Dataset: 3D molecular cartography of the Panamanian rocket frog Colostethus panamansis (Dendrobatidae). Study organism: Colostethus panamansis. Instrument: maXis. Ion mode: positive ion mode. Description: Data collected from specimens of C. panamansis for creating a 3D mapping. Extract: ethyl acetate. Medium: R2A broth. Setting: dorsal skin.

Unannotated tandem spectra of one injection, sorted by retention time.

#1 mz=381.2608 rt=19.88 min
moz = [95.089,97.064,103.122,126.091,150.092,164.108,178.082,180.102,194.115,209.076,211.137,225.161,232.073,233.116,234.113,235.112,235.138,236.126,237.130,249.169,263.097,265.145,279.167,281.156,291.169,292.170,308.196,319.211,322.156,322.209,336.227,337.158,337.234,343.224,344.238,379.160];
intensity = [10,10,10,14,10,11,16,15,8,9,7,29,11,8,52,17,13,25,7,10,7,17,11,8,75,8,10,7,7,10,100,7,18,7,7,10];

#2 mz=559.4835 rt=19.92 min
moz = [109.101,122.897,123.042,133.100,153.054,216.924,218.921,221.112,223.096,225.082,226.957,227.124,251.034,260.807,261.145,295.115,325.187,333.264,349.179,355.355,369.191,377.202,387.019,444.159,455.224,461.349,471.370,487.354,490.043,499.370,510.494,517.375,541.109,542.345,542.415,557.466];
intensity = [59,55,51,60,50,53,44,76,64,54,100,47,81,54,44,75,45,53,54,45,81,56,48,64,47,53,60,60,47,53,47,52,65,45,66,44];

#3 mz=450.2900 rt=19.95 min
moz = [99.048,114.092,121.063,129.067,138.094,174.973,207.134,217.087,219.095,223.086,225.075,226.125,237.103,253.035,256.266,265.102,277.197,279.186,289.255,290.216,307.021,321.145,323.034,335.255,362.346,389.225,389.259,394.331,397.270,404.317,406.167,446.806,447.275,448.318];
intensity = [68,52,63,41,56,47,60,42,40,38,38,40,47,42,40,38,40,81,51,63,39,40,38,51,40,38,41,56,42,100,61,42,42,40];

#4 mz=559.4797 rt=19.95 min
moz = [123.086,133.081,136.083,137.060,162.143,182.087,187.085,192.039,195.099,225.013,235.013,235.206,249.118,251.046,251.123,271.121,299.056,303.059,321.239,321.310,335.216,337.170,372.266,374.280,377.242,431.031,433.267,472.439,501.282,501.320,503.143,503.363,515.329,521.183,557.387,557.441];
intensity = [40,44,41,45,50,36,36,36,50,36,42,43,41,56,40,100,53,68,50,40,38,41,36,39,37,35,47,45,47,46,46,36,40,39,53,61];

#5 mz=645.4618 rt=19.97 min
moz = [121.061,137.047,158.973,174.972,175.110,181.086,205.153,216.920,217.105,227.128,229.038,233.095,238.112,251.124,258.937,278.144,303.117,323.142,344.151,355.180,371.195,374.304,395.270,403.228,422.265,434.292,477.208,529.459,587.456,587.546,588.552,589.547,591.364,599.536,643.296,643.352];
intensity = [8,8,13,7,8,7,7,8,7,6,10,7,8,6,7,8,7,7,8,7,8,6,13,7,6,6,8,7,7,100,58,9,8,7,7,9];

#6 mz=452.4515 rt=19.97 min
moz = [102.114,123.041,131.011,141.087,173.131,177.090,182.975,183.061,193.072,200.203,209.029,209.078,211.151,223.091,242.287,245.080,246.060,249.156,251.086,256.269,270.311,278.149,280.844,281.181,294.208,339.180,349.291,363.184,387.336,406.293,450.320,450.374];
intensity = [58,63,53,59,39,47,60,47,52,100,45,77,60,52,42,39,46,39,40,41,58,39,39,56,43,56,41,43,58,41,55,39];

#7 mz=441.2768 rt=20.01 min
moz = [113.105,122.915,123.036,137.052,138.058,181.090,182.127,186.089,193.082,197.086,209.104,211.093,217.086,234.020,237.107,248.056,251.035,261.102,261.187,280.298,284.150,311.197,312.177,313.199,315.113,320.992,337.154,375.154,380.235,395.091,395.253,396.249,397.255,403.258,423.291,439.229];
intensity = [22,28,19,31,18,19,23,22,23,29,19,29,18,20,43,20,20,21,26,18,22,24,100,23,19,20,20,21,22,20,25,99,29,45,20,22];

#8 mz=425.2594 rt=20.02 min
moz = [123.120,127.074,135.065,151.071,153.051,156.949,157.122,163.068,167.066,175.014,195.098,213.113,219.148,237.108,249.101,252.163,276.139,280.142,294.179,295.147,298.168,299.168,309.168,336.230,349.243,365.198,381.287,382.235,395.119,409.272,423.018,423.129,423.229];
intensity = [35,36,43,35,41,60,38,32,29,34,97,36,38,45,34,37,33,41,41,69,88,61,41,32,34,53,35,100,39,31,28,29,79];

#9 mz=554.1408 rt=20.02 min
moz = [115.078,164.996,207.032,208.034,223.064,224.071,225.043,226.045,227.038,251.034,266.997,268.977,269.000,270.974,281.053,285.007,286.010,287.003,297.083,299.063,300.063,301.056,303.018,341.015,351.186,355.071,356.070,357.071,359.033,371.104,372.096,373.093,374.078,429.093,550.628,551.614];
intensity = [7,8,17,8,89,15,59,21,11,10,14,10,7,8,18,27,13,14,13,96,40,16,8,11,8,100,33,23,16,12,14,10,6,7,8,8];

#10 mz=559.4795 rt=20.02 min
moz = [97.071,123.043,175.100,181.080,207.093,225.045,226.054,227.033,251.037,251.125,269.980,273.142,278.982,284.053,285.011,286.044,287.001,287.162,288.005,292.169,293.175,299.063,301.056,322.921,342.994,355.072,357.069,357.183,358.058,367.239,377.180,377.232,422.136,491.836,493.311,557.486];
intensity = [44,33,39,36,43,71,39,34,49,43,41,36,51,41,51,48,54,44,34,38,37,41,49,35,59,48,100,42,35,37,35,37,43,36,37,41];

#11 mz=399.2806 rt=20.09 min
moz = [109.063,132.989,143.069,151.146,192.105,206.123,216.916,223.093,224.129,235.090,247.183,254.110,277.070,291.164,310.173,314.202,316.106,336.233,363.319];
intensity = [52,51,34,57,50,42,38,48,34,39,40,36,44,81,44,39,52,100,43];

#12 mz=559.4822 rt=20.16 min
moz = [131.009,154.969,158.966,159.969,161.022,165.083,170.132,175.042,176.980,182.976,200.956,209.078,216.922,217.091,218.917,226.951,227.083,247.109,251.032,252.032,259.110,275.164,283.152,287.194,288.189,296.114,301.032,302.987,303.191,307.146,334.195,395.247,501.229,503.229,514.247,557.489];
intensity = [6,6,41,7,16,6,6,8,6,13,6,6,44,8,24,100,7,8,10,8,8,9,7,6,8,7,6,6,6,8,6,6,7,7,6,10];

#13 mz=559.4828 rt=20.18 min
moz = [131.005,158.965,181.017,193.133,216.923,218.918,225.074,226.906,226.952,228.964,249.105,273.025,275.094,284.905,286.046,286.992,293.123,297.094,303.237,315.178,347.096,352.903,364.175,377.177,377.269,409.072,423.021,423.136,514.656,542.431,543.414,555.878,557.428,557.494];
intensity = [6,76,7,7,63,27,9,8,100,8,5,7,6,7,6,5,6,7,7,8,6,16,5,6,8,6,6,7,5,7,6,6,7,7];

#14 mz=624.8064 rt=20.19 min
moz = [158.964,216.923,218.920,226.949,352.897,415.982,475.980,540.007,541.004,558.013,622.029,623.031];
intensity = [15,12,4,18,3,3,3,12,3,3,100,16];

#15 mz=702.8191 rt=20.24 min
moz = [158.964,200.955,226.951,227.954,234.896,294.935,296.982,303.091,362.927,364.935,430.914,699.450];
intensity = [28,2,100,3,2,4,3,2,12,2,3,2];

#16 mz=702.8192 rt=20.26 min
moz = [158.962,216.924,226.951,227.955,294.941,362.924,377.233,430.908,700.021];
intensity = [20,5,100,6,7,14,2,2,2];

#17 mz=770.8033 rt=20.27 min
moz = [158.966,226.951,294.932,362.928,430.910,498.899,654.086];
intensity = [13,100,5,20,12,3,2];

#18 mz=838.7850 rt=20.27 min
moz = [120.986,158.965,226.951,227.920,227.956,238.065,244.965,251.030,265.965,292.956,294.934,325.009,352.898,362.925,377.246,420.892,430.911,477.165,498.896,513.217,523.973,556.857,566.882,587.554,588.552,634.869,717.448,820.530];
intensity = [2,21,100,2,3,2,2,5,2,2,6,2,3,52,5,3,41,3,8,4,2,3,8,2,4,2,2,2];

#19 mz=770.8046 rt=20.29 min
moz = [157.034,158.963,160.990,191.088,200.950,216.923,226.952,229.957,237.112,306.898,316.243,354.895,355.003,362.924,420.869,430.920,431.915,587.544];
intensity = [2,17,2,2,3,3,100,2,2,2,2,2,2,23,2,8,2,2];

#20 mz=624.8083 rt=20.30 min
moz = [158.963,216.921,218.920,226.950,331.956,455.985,475.999,477.986,540.008,541.019,558.015,622.030,623.025];
intensity = [7,7,3,19,3,5,3,3,11,4,3,100,13];

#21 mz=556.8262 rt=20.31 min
moz = [137.052,137.098,147.000,148.940,156.075,158.873,158.963,166.941,205.049,206.064,216.096,216.922,218.916,221.040,226.953,227.953,228.949,239.113,251.125,268.997,283.260,284.911,300.059,310.986,345.237,352.879,355.062,433.240,472.427,496.265,512.401,531.340,553.348,553.630,554.357,554.873];
intensity = [17,8,8,9,6,6,59,6,7,7,9,89,19,9,100,6,12,7,7,6,7,8,6,6,7,6,9,6,7,10,8,6,6,6,6,7];

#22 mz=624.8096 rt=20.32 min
moz = [158.964,216.923,218.918,226.951,393.966,413.967,415.975,455.983,475.987,477.989,540.005,558.021,622.029,623.033];
intensity = [9,10,4,14,3,2,2,2,3,5,13,3,100,28];

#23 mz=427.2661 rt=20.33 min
moz = [103.122,107.086,111.063,125.097,127.075,135.084,141.055,163.077,164.969,168.110,185.118,195.102,200.195,210.152,213.109,219.101,221.182,226.940,229.163,233.076,236.129,252.156,253.156,270.166,289.178,298.166,299.165,300.173,314.181,325.213,334.015,382.229,383.233,383.258,409.286,410.284];
intensity = [15,9,7,13,6,13,8,6,6,8,16,14,13,7,12,6,7,7,9,7,7,6,7,15,7,100,20,10,10,19,7,55,12,10,16,6];

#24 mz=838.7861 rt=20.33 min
moz = [122.936,158.961,164.081,165.997,169.007,174.939,176.068,200.950,216.915,218.922,226.952,227.005,227.956,232.893,240.987,251.030,291.218,299.128,336.928,341.108,356.179,362.926,364.922,386.959,430.915,432.912,498.899,507.049,516.246,517.879,564.934,587.549,616.822,776.520,835.299,836.525];
intensity = [3,4,3,3,4,3,3,6,5,4,100,3,3,4,3,3,3,3,3,3,3,33,2,2,19,3,3,2,3,3,3,3,3,3,3,3];

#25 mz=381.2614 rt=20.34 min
moz = [112.072,126.089,139.115,154.083,158.201,164.107,166.090,168.096,176.074,178.087,178.123,179.086,179.121,180.102,182.114,206.117,208.097,208.127,225.158,234.112,235.110,235.147,236.131,253.100,263.138,263.175,266.181,279.168,281.175,291.170,292.174,293.178,322.211,336.182,336.227,337.226];
intensity = [5,25,4,3,4,4,8,3,5,6,8,3,4,18,4,11,3,6,15,47,6,7,9,3,7,5,4,17,3,95,20,7,4,4,100,13];

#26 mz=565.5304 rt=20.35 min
moz = [158.962,226.951,281.295,282.279,283.281,299.304,300.305,309.329,310.310,311.313,312.312,327.338,328.336];
intensity = [8,20,20,96,24,29,5,20,100,19,3,16,5];

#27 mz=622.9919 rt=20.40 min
moz = [125.992,140.065,158.967,216.920,226.949,247.930,248.979,265.948,267.941,269.942,270.978,287.945,289.944,309.952,311.944,331.958,333.951,351.954,353.957,354.949,371.981,393.970,395.971,413.982,415.972,416.967,455.988,457.976,475.993,477.987,478.983,493.987,540.006,541.015,558.018,621.432];
intensity = [13,6,9,14,12,6,6,7,9,9,5,7,9,14,6,8,9,15,7,7,5,25,11,26,25,7,23,7,21,41,12,6,100,11,33,6];

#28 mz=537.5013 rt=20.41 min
moz = [130.994,140.068,158.969,176.115,191.030,206.902,216.920,219.020,223.087,224.906,226.951,235.209,251.033,254.249,267.154,269.126,276.042,281.138,281.295,282.278,283.283,285.096,295.149,299.304,300.307,310.308,319.017,319.224,345.172,370.984,407.216,477.275,489.410,494.271,516.041,520.515];
intensity = [3,4,3,2,2,3,2,2,2,2,5,2,3,3,2,3,2,3,22,100,22,3,3,17,6,3,3,2,2,4,2,2,3,2,3,3];

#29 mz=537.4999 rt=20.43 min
moz = [103.122,111.058,132.985,140.066,146.980,150.092,170.098,191.076,216.919,217.108,226.955,229.042,231.074,251.033,254.248,269.095,281.293,282.277,283.028,283.281,290.004,290.992,298.208,299.305,304.084,310.319,331.228,391.338,399.219,401.003,403.072,447.285,462.267,485.488,499.375,535.990];
intensity = [6,5,3,13,3,3,3,4,6,3,4,4,3,4,7,3,7,100,4,11,3,3,3,32,3,3,3,3,3,3,3,3,5,4,4,3];

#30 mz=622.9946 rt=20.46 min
moz = [248.977,269.934,289.939,290.925,291.938,310.998,331.957,349.965,351.959,353.963,393.968,411.983,413.973,415.969,455.986,457.982,475.997,477.989,479.003,540.006,541.002,558.014,559.012];
intensity = [5,7,10,5,8,4,10,4,8,5,26,5,15,15,14,5,24,44,6,100,15,30,6];

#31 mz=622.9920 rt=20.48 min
moz = [287.947,289.943,291.937,309.952,329.956,331.957,351.961,353.955,371.968,393.971,395.971,413.978,415.974,455.985,457.984,475.999,477.989,478.992,540.007,541.009,558.019];
intensity = [5,7,6,5,5,8,8,8,5,24,7,14,17,22,7,15,40,7,100,20,33];

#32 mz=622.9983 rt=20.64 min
moz = [269.935,287.944,289.942,290.925,309.950,311.947,331.953,333.948,351.960,352.943,353.956,393.970,413.975,415.973,455.988,457.982,475.991,477.990,478.986,540.006,541.013,558.016];
intensity = [6,6,9,6,5,5,11,6,9,5,6,22,17,16,18,8,26,41,6,100,12,32];

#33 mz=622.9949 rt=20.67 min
moz = [289.945,290.926,329.960,331.956,333.949,351.960,393.968,413.974,415.972,455.990,457.984,475.993,477.990,478.985,540.007,541.011,558.017];
intensity = [8,5,6,8,6,6,17,19,14,20,6,16,37,4,100,9,29];

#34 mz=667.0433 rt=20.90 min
moz = [142.937,255.053,284.838,295.934,318.996,319.874,394.873,422.750,430.950,433.369,437.826,439.863,440.108,476.023,477.980,507.106,526.738,540.001,548.703,568.801,572.822,575.678,602.035,610.679,622.028,623.037,624.029,631.974,640.236];
intensity = [3,4,3,2,3,3,3,2,2,4,4,2,2,3,6,3,3,11,3,2,2,2,3,2,100,21,5,3,3];
